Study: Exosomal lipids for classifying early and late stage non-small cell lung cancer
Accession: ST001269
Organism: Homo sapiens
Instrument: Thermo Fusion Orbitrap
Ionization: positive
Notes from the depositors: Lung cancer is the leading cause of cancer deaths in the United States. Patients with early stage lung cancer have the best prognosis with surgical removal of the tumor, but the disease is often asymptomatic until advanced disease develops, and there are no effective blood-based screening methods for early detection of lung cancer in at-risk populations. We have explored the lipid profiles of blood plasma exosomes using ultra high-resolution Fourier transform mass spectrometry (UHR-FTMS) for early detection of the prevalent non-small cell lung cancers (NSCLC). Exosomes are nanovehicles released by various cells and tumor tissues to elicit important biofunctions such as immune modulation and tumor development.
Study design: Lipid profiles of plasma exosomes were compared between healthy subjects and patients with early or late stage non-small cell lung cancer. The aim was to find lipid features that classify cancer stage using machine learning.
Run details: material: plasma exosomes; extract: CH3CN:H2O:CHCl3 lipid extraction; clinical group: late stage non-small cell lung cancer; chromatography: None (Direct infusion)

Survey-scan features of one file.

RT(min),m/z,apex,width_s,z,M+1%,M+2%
0.96,189.070,3.9e3,35,-,-,-
0.96,202.080,2.8e3,35,-,-,-
0.96,205.101,2.3e3,35,1,20,-
0.96,202.080,1.6e3,35,-,-,-
0.96,202.082,8.3e2,35,-,-,-
0.96,202.074,6.9e2,29,-,-,-
0.96,206.109,6.4e2,35,-,-,-
0.96,205.088,5.1e2,35,-,-,-
0.96,202.085,4.1e2,35,-,-,-
0.96,201.642,3.3e2,35,-,-,-
1.06,202.081,8.0e2,35,-,-,-
1.06,459.759,2.5e2,24,-,-,-
1.06,201.065,2.5e2,24,-,-,-
1.16,205.097,1.5e3,35,-,-,-
1.16,192.093,9.5e2,35,-,-,-
1.16,219.080,4.6e2,35,-,-,-
1.26,204.084,8.6e3,35,-,-,-
1.26,205.092,2.2e3,35,-,-,-
1.26,214.065,1.1e3,35,-,-,-
1.26,261.185,6.9e2,35,-,-,-
1.26,178.078,5.0e2,35,-,-,-
1.26,271.263,4.5e2,35,-,-,-
1.26,218.073,4.3e2,35,-,-,-
1.26,193.101,2.8e2,35,-,-,-
1.36,201.070,2.3e3,35,1,15,-
1.74,368.425,1.5e7,54,-,-,-
1.74,239.149,1.3e7,48,1,11,1
1.74,300.202,9.7e6,59,1,13,1
1.74,256.175,8.6e6,48,1,10,-
1.74,195.123,7.2e6,48,1,7,-
1.74,340.394,2.2e6,54,1,21,-
1.74,217.105,8.6e5,32,-,-,-
1.74,261.131,8.2e5,44,-,-,-
1.74,277.105,7.5e5,27,-,-,-
1.74,212.149,5.0e5,48,-,-,-
1.74,370.432,4.9e5,54,-,-,-
1.74,321.131,3.3e5,27,-,-,-
1.74,312.362,3.2e5,87,-,-,-
1.74,282.191,3.2e5,65,-,-,-
1.74,638.608,2.9e5,54,1,45,-
1.74,554.587,2.7e5,65,1,39,-
1.74,270.315,2.4e5,140,-,-,-
1.74,305.157,2.3e5,38,-,-,-
1.74,780.781,2.2e5,60,-,-,-
1.74,610.650,2.1e5,60,-,-,-
1.74,396.456,2.1e5,44,-,-,-
1.74,498.524,1.9e5,70,-,-,-
1.74,698.665,1.8e5,44,-,-,-
1.74,524.540,1.4e5,32,-,-,-
1.74,742.619,1.3e5,33,-,-,-
1.74,638.681,1.2e5,38,-,-,-
1.74,257.100,1.2e5,48,-,-,-
1.74,684.614,1.2e5,38,-,-,-
1.74,546.367,1.2e5,43,-,-,-
1.74,214.253,1.1e5,48,-,-,-
1.83,283.175,3.3e6,60,1,11,-
1.83,270.279,2.7e6,140,1,16,-
1.83,824.770,1.1e6,60,1,52,19
1.83,874.786,9.4e5,113,-,-,-
1.83,647.459,8.2e5,253,1,51,11
1.83,272.258,6.4e5,76,1,19,-
1.83,298.310,6.0e5,140,1,18,-
1.83,284.331,5.4e5,70,1,16,-
1.83,300.290,4.9e5,81,1,20,-
1.83,400.379,4.0e5,92,1,31,-
1.83,902.817,3.2e5,48,-,-,-
1.83,526.556,3.2e5,60,1,35,-
1.83,661.553,3.1e5,167,-,-,-
1.83,852.802,3.1e5,87,1,57,-
1.83,372.347,3.1e5,49,-,-,-
1.83,850.786,2.9e5,146,1,54,-
1.83,594.161,2.9e5,44,-,-,-
1.83,797.742,2.7e5,60,-,-,-
1.83,666.640,2.6e5,54,1,55,-
1.83,712.697,2.5e5,70,1,48,-
1.83,838.786,2.5e5,54,-,-,-
1.83,287.277,2.4e5,135,-,-,-
1.83,345.231,2.4e5,91,-,-,-
1.83,698.681,2.4e5,65,1,35,-
1.83,896.770,2.4e5,76,-,-,-
1.83,712.681,2.3e5,54,1,44,-
1.83,582.618,2.3e5,54,-,-,-
1.83,186.222,2.3e5,97,-,-,-
1.83,684.650,2.2e5,76,1,54,-
1.83,676.572,2.2e5,146,-,-,-
1.83,568.603,1.8e5,49,-,-,-
1.83,690.588,1.7e5,140,-,-,-
1.83,685.415,1.7e5,264,-,-,-
1.83,926.802,1.7e5,48,1,60,-
1.83,230.248,1.7e5,54,-,-,-
1.83,718.619,1.6e5,146,-,-,-
1.83,596.634,1.6e5,44,-,-,-
1.83,714.588,1.6e5,54,-,-,-
1.83,820.739,1.6e5,54,-,-,-
1.83,342.212,1.6e5,43,-,-,-
1.83,726.697,1.6e5,48,-,-,-
1.83,880.833,1.6e5,81,-,-,-
1.83,794.796,1.5e5,87,-,-,-
1.83,328.321,1.5e5,65,-,-,-
1.83,822.755,1.5e5,32,-,-,-
1.83,353.209,1.4e5,140,-,-,-
1.83,688.499,1.3e5,97,-,-,-
1.83,656.583,1.3e5,81,-,-,-
1.83,624.665,1.3e5,49,-,-,-
1.83,365.105,1.3e5,118,-,-,-
1.83,845.700,1.3e5,103,-,-,-
1.83,328.205,1.2e5,97,-,-,-
1.83,649.517,1.2e5,135,-,-,-
1.83,526.431,1.2e5,43,-,-,-
1.83,809.815,1.2e5,70,-,-,-
1.83,740.713,1.2e5,81,-,-,-
1.83,310.347,1.2e5,48,-,-,-
1.83,384.223,1.2e5,65,-,-,-
1.83,671.638,1.2e5,119,-,-,-
1.83,723.508,1.1e5,38,-,-,-
1.83,610.577,1.1e5,65,-,-,-
1.83,579.439,1.1e5,108,-,-,-
1.83,635.501,1.1e5,302,-,-,-
1.83,740.728,1.1e5,108,-,-,-
1.83,444.405,1.1e5,135,-,-,-
1.83,728.604,1.1e5,54,-,-,-
1.83,279.144,1.1e5,32,-,-,-
1.83,608.385,1.1e5,33,-,-,-
1.83,794.723,1.1e5,108,-,-,-
1.83,908.864,1.1e5,135,-,-,-
1.83,628.603,1.0e5,183,-,-,-
1.83,864.874,1.0e5,48,-,-,-
1.83,340.197,1.0e5,48,-,-,-
1.83,482.405,1.0e5,32,-,-,-
1.83,746.651,1.0e5,205,-,-,-
1.83,518.405,9.9e4,183,-,-,-
1.83,648.541,9.9e4,221,-,-,-
1.83,468.390,9.9e4,87,-,-,-
1.83,550.556,9.9e4,22,-,-,-
1.83,518.336,9.7e4,54,-,-,-
1.83,686.557,9.7e4,70,-,-,-
1.83,850.859,9.7e4,103,-,-,-
1.83,412.434,9.6e4,118,-,-,-
1.83,1213.932,9.3e4,55,-,-,-
1.83,891.669,9.2e4,33,-,-,-
1.83,784.703,9.2e4,81,-,-,-
1.83,399.347,9.1e4,22,-,-,-
1.83,426.270,8.8e4,48,-,-,-
1.83,384.334,8.8e4,54,-,-,-
1.83,784.666,8.5e4,44,-,-,-
1.83,486.452,8.5e4,43,-,-,-
1.83,628.551,8.3e4,44,-,-,-
1.83,438.379,8.1e4,43,-,-,-
1.92,548.504,8.7e5,48,1,35,-
1.92,784.585,3.4e5,108,-,-,-
1.92,268.263,3.2e5,146,-,-,-
1.92,569.433,2.3e5,65,-,-,-
1.92,472.275,2.2e5,38,-,-,-
1.92,298.186,1.9e5,54,-,-,-
1.92,343.295,1.5e5,81,-,-,-
1.92,270.191,1.2e5,32,-,-,-
1.92,217.083,1.1e5,114,-,-,-
1.92,679.482,1.1e5,167,-,-,-
1.92,896.719,1.1e5,297,1,88,-
1.92,930.724,1.1e5,22,-,-,-
1.92,388.342,1.0e5,86,-,-,-
1.92,700.660,1.0e5,54,-,-,-
1.92,787.669,1.0e5,81,-,-,-
1.92,902.693,9.9e4,44,-,-,-
1.92,740.676,9.7e4,75,-,-,-
1.92,504.320,9.6e4,32,-,-,-
1.92,834.601,9.5e4,38,-,-,-
1.92,847.758,9.2e4,44,-,-,-
1.92,268.191,9.2e4,81,-,-,-
1.92,742.707,8.5e4,44,-,-,-
1.92,818.723,8.1e4,49,-,-,-
1.92,591.430,7.9e4,399,-,-,-
1.92,732.614,7.9e4,350,-,-,-
1.92,688.588,7.9e4,114,-,-,-
1.92,810.557,7.7e4,162,-,-,-
1.92,973.774,7.6e4,114,-,-,-
1.92,809.589,7.4e4,103,-,-,-
2.01,703.600,4.4e5,167,1,46,-
2.01,599.444,2.2e5,54,1,36,-
2.01,904.832,1.2e5,108,-,-,-
2.01,599.390,1.1e5,248,-,-,-
2.01,658.613,1.1e5,140,-,-,-
2.01,893.700,9.4e4,302,-,-,-
2.01,490.374,9.4e4,102,-,-,-
2.01,579.518,9.3e4,43,-,-,-
2.01,829.725,9.0e4,70,-,-,-
2.01,734.570,8.9e4,361,-,-,-
2.01,259.282,8.4e4,145,-,-,-
2.01,784.577,8.3e4,92,-,-,-
2.01,811.669,7.9e4,49,-,-,-
2.01,754.756,7.7e4,38,-,-,-
2.01,633.522,7.7e4,70,-,-,-
2.10,173.449,2.6e5,49,-,-,-
2.10,897.773,1.5e5,48,-,-,-
2.10,564.499,8.1e4,65,-,-,-
2.19,349.178,1.4e5,118,-,-,-
2.19,607.470,1.2e5,259,-,-,-
2.19,760.666,8.2e4,97,-,-,-
2.19,236.113,8.1e4,75,-,-,-
2.19,284.295,7.9e4,59,-,-,-
2.19,759.221,7.5e4,59,-,-,-
2.28,338.342,1.1e7,130,-,-,-
2.28,812.615,8.0e4,38,-,-,-
2.28,200.126,7.8e4,59,-,-,-
2.28,773.678,7.7e4,65,-,-,-
2.28,794.606,7.2e4,48,-,-,-
2.37,269.138,9.9e4,199,-,-,-
2.37,692.480,8.2e4,129,-,-,-
2.37,744.692,7.5e4,70,-,-,-
2.37,577.480,7.0e4,48,-,-,-
2.46,277.216,1.3e5,161,-,-,-
2.46,565.423,7.1e4,91,-,-,-
2.55,686.418,8.0e4,253,-,-,-
2.55,624.236,7.9e4,210,-,-,-
2.55,891.669,6.3e4,27,-,-,-
2.64,919.700,8.8e4,91,-,-,-
2.64,265.180,7.9e4,54,-,-,-
2.64,285.170,7.0e4,54,-,-,-
2.64,328.357,6.3e4,38,-,-,-
2.73,697.611,7.2e4,129,-,-,-
2.73,566.570,7.1e4,140,-,-,-
2.73,282.279,7.0e4,54,-,-,-
2.82,524.371,6.9e4,140,-,-,-
2.82,520.340,6.7e4,81,-,-,-
2.91,241.143,7.8e4,194,-,-,-
2.91,303.193,6.6e4,172,-,-,-
2.91,759.588,6.4e4,65,-,-,-
3.00,924.801,9.8e4,291,-,-,-
3.00,593.598,6.3e4,32,-,-,-
3.09,222.157,7.7e4,194,-,-,-
3.09,762.592,6.9e4,183,-,-,-
3.09,812.615,6.3e4,27,-,-,-
3.09,537.169,5.9e4,43,-,-,-
3.17,304.248,6.8e4,425,-,-,-
3.26,579.518,8.5e4,81,-,-,-
3.26,315.309,5.6e4,22,-,-,-
3.35,729.695,6.5e4,59,-,-,-
3.35,550.217,6.3e4,248,-,-,-
3.35,742.619,6.2e4,178,-,-,-
3.44,331.224,1.1e5,199,-,-,-
3.44,757.704,8.2e4,270,-,-,-
3.44,695.574,5.9e4,113,-,-,-
3.44,647.574,5.4e4,43,-,-,-
3.53,829.726,5.9e4,43,-,-,-
3.53,812.614,5.9e4,54,-,-,-
3.53,399.347,5.3e4,48,-,-,-
3.53,837.846,5.2e4,38,-,-,-
3.62,902.817,2.2e5,75,-,-,-
3.62,904.832,6.7e4,70,-,-,-
3.62,888.677,6.1e4,70,-,-,-
3.62,686.557,5.8e4,48,-,-,-
3.62,605.512,5.6e4,48,-,-,-
3.62,527.559,5.5e4,43,-,-,-
3.71,874.786,6.7e5,81,-,-,-
3.71,1001.792,6.6e4,27,-,-,-
3.71,512.504,6.0e4,161,-,-,-
4.07,238.165,7.3e4,167,-,-,-
4.07,742.707,6.4e4,285,-,-,-
4.16,338.342,9.4e6,172,-,-,-
4.16,502.316,6.8e4,161,-,-,-
4.16,767.535,5.0e4,48,-,-,-
4.25,328.357,6.0e4,75,-,-,-
4.25,577.480,5.7e4,54,-,-,-
4.34,675.560,6.1e4,43,-,-,-
4.34,809.815,6.0e4,102,-,-,-
4.43,242.925,8.5e4,70,-,-,-
4.43,784.703,5.5e4,140,-,-,-
4.43,278.211,4.9e4,43,-,-,-
4.52,202.078,3.5e6,264,-,-,-
4.52,282.279,6.4e4,97,-,-,-
4.52,730.619,5.2e4,48,-,-,-
4.61,811.669,6.3e4,420,-,-,-
4.61,490.374,6.0e4,59,-,-,-
4.70,812.614,7.6e4,81,-,-,-
4.70,237.148,6.8e4,70,-,-,-
4.70,759.221,6.8e4,86,-,-,-
4.70,617.548,6.8e4,145,-,-,-
4.70,610.650,5.8e4,97,-,-,-
4.70,686.557,5.8e4,108,-,-,-
4.70,388.128,4.8e4,102,-,-,-
4.79,902.817,2.2e5,65,-,-,-
4.79,810.557,6.3e4,27,-,-,-
4.79,446.123,5.9e4,129,-,-,-
4.79,253.143,5.3e4,65,-,-,-
4.79,864.874,5.2e4,32,-,-,-
4.79,251.164,5.1e4,43,-,-,-
4.79,684.614,4.9e4,54,-,-,-
4.88,225.149,6.6e4,70,-,-,-
4.88,565.423,5.6e4,75,-,-,-
4.97,579.439,6.8e4,75,-,-,-
5.06,809.589,6.9e4,167,-,-,-
5.06,930.724,6.4e4,172,-,-,-
5.06,677.548,4.9e4,32,-,-,-
5.15,267.159,6.6e4,81,-,-,-
5.15,845.700,6.4e4,65,-,-,-
5.15,700.609,4.8e4,86,-,-,-
5.24,794.606,7.0e4,124,-,-,-
5.24,527.559,6.5e4,86,-,-,-
5.24,704.582,6.4e4,97,-,-,-
5.24,740.728,6.1e4,108,-,-,-
5.24,337.329,4.9e4,43,-,-,-
5.33,812.616,6.4e4,48,-,-,-
5.33,697.611,5.7e4,92,-,-,-
5.42,902.817,1.8e5,81,-,-,-
5.51,729.695,5.6e4,129,-,-,-
5.51,912.786,5.0e4,48,-,-,-
5.51,358.308,5.0e4,48,-,-,-
5.60,566.889,7.1e4,194,-,-,-
5.60,649.466,6.3e4,38,-,-,-
5.69,294.939,7.1e4,81,-,-,-
5.69,1214.472,7.0e4,32,-,-,-
5.69,787.669,6.4e4,118,-,-,-
5.69,628.615,6.0e4,59,-,-,-
5.87,301.211,7.5e4,253,-,-,-
5.96,673.589,6.1e4,145,-,-,-
5.96,759.588,5.6e4,75,-,-,-
5.96,256.263,4.9e4,118,-,-,-
6.05,731.606,6.5e4,145,-,-,-
6.05,524.371,5.2e4,97,-,-,-
6.05,227.128,4.8e4,54,-,-,-
6.14,556.860,8.4e4,92,-,-,-
6.23,518.317,9.0e4,307,-,-,-
6.23,699.684,6.8e4,43,-,-,-
6.23,784.666,5.5e4,38,-,-,-
6.23,577.480,5.5e4,32,-,-,-
6.23,647.574,5.3e4,70,-,-,-
6.32,561.331,5.3e4,54,-,-,-
6.32,227.164,5.0e4,38,-,-,-
6.49,437.186,7.1e4,86,-,-,-
6.49,648.541,5.5e4,59,-,-,-
6.49,352.160,4.6e4,38,-,-,-
6.58,269.175,5.8e4,22,-,-,-
6.58,565.423,4.9e4,70,-,-,-
6.67,488.872,6.8e4,140,-,-,-
6.76,358.308,5.7e4,59,-,-,-
6.85,610.650,6.0e4,38,-,-,-
6.85,579.439,5.2e4,48,-,-,-
6.85,299.306,4.8e4,43,-,-,-
6.94,802.556,5.7e4,65,-,-,-
6.94,605.512,5.4e4,92,-,-,-
6.94,520.340,5.2e4,54,-,-,-
6.94,810.557,5.0e4,48,-,-,-
7.03,888.677,5.9e4,59,-,-,-
7.03,794.606,5.8e4,92,-,-,-
7.12,173.449,8.0e4,27,-,-,-
7.21,902.817,2.0e5,43,-,-,-
7.21,688.499,7.4e4,162,-,-,-
7.21,502.316,6.2e4,140,-,-,-
7.21,781.784,6.1e4,38,-,-,-
7.21,1022.770,5.9e4,38,-,-,-
7.21,282.279,5.5e4,129,-,-,-
7.30,490.374,6.5e4,65,-,-,-
7.30,566.570,6.0e4,27,-,-,-
7.30,973.774,5.8e4,140,-,-,-
7.30,540.330,5.6e4,140,-,-,-
7.39,391.230,6.9e4,226,-,-,-
7.39,845.700,6.0e4,43,-,-,-
7.48,378.296,5.7e4,65,-,-,-
7.57,261.131,6.9e4,151,-,-,-
7.57,362.330,6.1e4,81,-,-,-
7.57,700.484,5.6e4,108,-,-,-
7.57,251.164,5.4e4,108,-,-,-
7.66,902.817,2.1e5,70,-,-,-
7.66,893.700,6.6e4,65,-,-,-
7.66,746.650,6.5e4,48,-,-,-
7.66,606.546,6.1e4,129,-,-,-
7.66,740.728,6.0e4,59,-,-,-
7.66,328.205,5.9e4,81,-,-,-
7.75,584.473,6.7e4,162,-,-,-
7.75,688.588,6.6e4,194,-,-,-
7.75,303.193,6.2e4,75,-,-,-
7.75,527.559,5.2e4,59,-,-,-
7.84,732.614,6.9e4,129,-,-,-
7.84,610.577,6.6e4,81,-,-,-
7.84,617.548,6.4e4,172,-,-,-
7.84,759.587,6.0e4,81,-,-,-
7.84,810.557,5.5e4,113,-,-,-
7.84,754.756,5.0e4,32,-,-,-
7.93,173.449,1.1e5,32,-,-,-
7.93,610.650,6.8e4,54,-,-,-
7.93,906.710,6.2e4,59,-,-,-
8.20,723.508,6.2e4,48,-,-,-
8.20,585.428,5.7e4,59,-,-,-
8.20,690.603,5.6e4,97,-,-,-
8.20,565.423,5.2e4,48,-,-,-
8.20,781.784,5.1e4,27,-,-,-
8.29,697.611,5.2e4,48,-,-,-
8.38,874.786,6.9e5,258,-,-,-
8.38,561.331,7.3e4,124,-,-,-
8.38,217.105,6.8e4,194,-,-,-
8.38,594.161,6.3e4,102,-,-,-
8.38,648.541,5.2e4,54,-,-,-
8.38,265.180,5.1e4,108,-,-,-
8.47,679.482,7.0e4,129,-,-,-
8.47,494.405,6.2e4,194,-,-,-
8.47,414.373,5.2e4,38,-,-,-
8.47,227.128,5.0e4,43,-,-,-
8.47,195.138,5.0e4,65,-,-,-
8.56,373.098,6.9e4,92,-,-,-
8.56,556.860,6.9e4,151,-,-,-
